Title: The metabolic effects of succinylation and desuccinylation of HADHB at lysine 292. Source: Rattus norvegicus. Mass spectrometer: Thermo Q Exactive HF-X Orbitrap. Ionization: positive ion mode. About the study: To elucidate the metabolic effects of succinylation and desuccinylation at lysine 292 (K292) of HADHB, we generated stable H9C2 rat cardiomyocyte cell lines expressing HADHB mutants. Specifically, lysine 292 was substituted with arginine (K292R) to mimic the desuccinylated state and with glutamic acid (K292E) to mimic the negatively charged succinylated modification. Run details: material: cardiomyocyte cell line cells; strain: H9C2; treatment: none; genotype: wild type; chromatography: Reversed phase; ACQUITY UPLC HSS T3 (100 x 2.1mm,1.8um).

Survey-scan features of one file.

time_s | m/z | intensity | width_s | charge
148 | 266.8413 | 1.6e6 | 5 | 3
149 | 295.0943 | 4.7e6 | 6 | -
149 | 221.5766 | 4.6e6 | 5 | 2
149 | 442.1461 | 3.8e6 | 7 | 1
149 | 393.7214 | 1.9e6 | 3 | -
149 | 423.7290 | 1.8e6 | 5 | -
149 | 406.2327 | 1.4e6 | 7 | -
149 | 221.1283 | 1.1e6 | 4 | -
149 | 301.6846 | 1.0e6 | 4 | -
149 | 231.1209 | 4.8e6 | 6 | -
149 | 325.4900 | 3.3e6 | 4 | 3
149 | 571.3030 | 3.0e6 | 5 | -
149 | 241.1727 | 2.4e6 | 4 | -
149 | 241.4786 | 2.4e6 | 4 | -
149 | 395.2079 | 2.3e6 | 6 | 2
149 | 682.1092 | 1.6e6 | 4 | -
149 | 316.3557 | 1.3e6 | 8 | -
149 | 789.4093 | 1.3e6 | 3 | -
149 | 407.7178 | 1.2e6 | 3 | -
149 | 464.1291 | 9.2e5 | 4 | -
150 | 255.0902 | 5.6e6 | 7 | 2
150 | 248.0951 | 2.9e6 | 6 | -
150 | 354.4604 | 2.3e6 | 11 | -
150 | 354.2102 | 2.2e6 | 14 | 2
150 | 265.1765 | 1.9e6 | 14 | -
150 | 275.1605 | 1.2e6 | 4 | -
150 | 322.1740 | 1.1e6 | 6 | -
150 | 487.7316 | 1.1e6 | 3 | -
150 | 327.1478 | 9.8e5 | 4 | -
150 | 192.0682 | 9.5e5 | 7 | -
150 | 509.1739 | 9.2e5 | 7 | -
151 | 288.1645 | 7.4e6 | 6 | 2
151 | 336.6995 | 6.9e6 | 4 | 2
151 | 135.1018 | 9.4e5 | 4 | -
152 | 370.2319 | 3.2e6 | 7 | 3
152 | 217.1547 | 2.2e6 | 5 | -
152 | 498.2705 | 2.0e6 | 4 | 3
152 | 471.9420 | 1.2e6 | 9 | 3
152 | 313.1644 | 1.1e6 | 5 | -
152 | 346.5538 | 9.2e5 | 5 | -
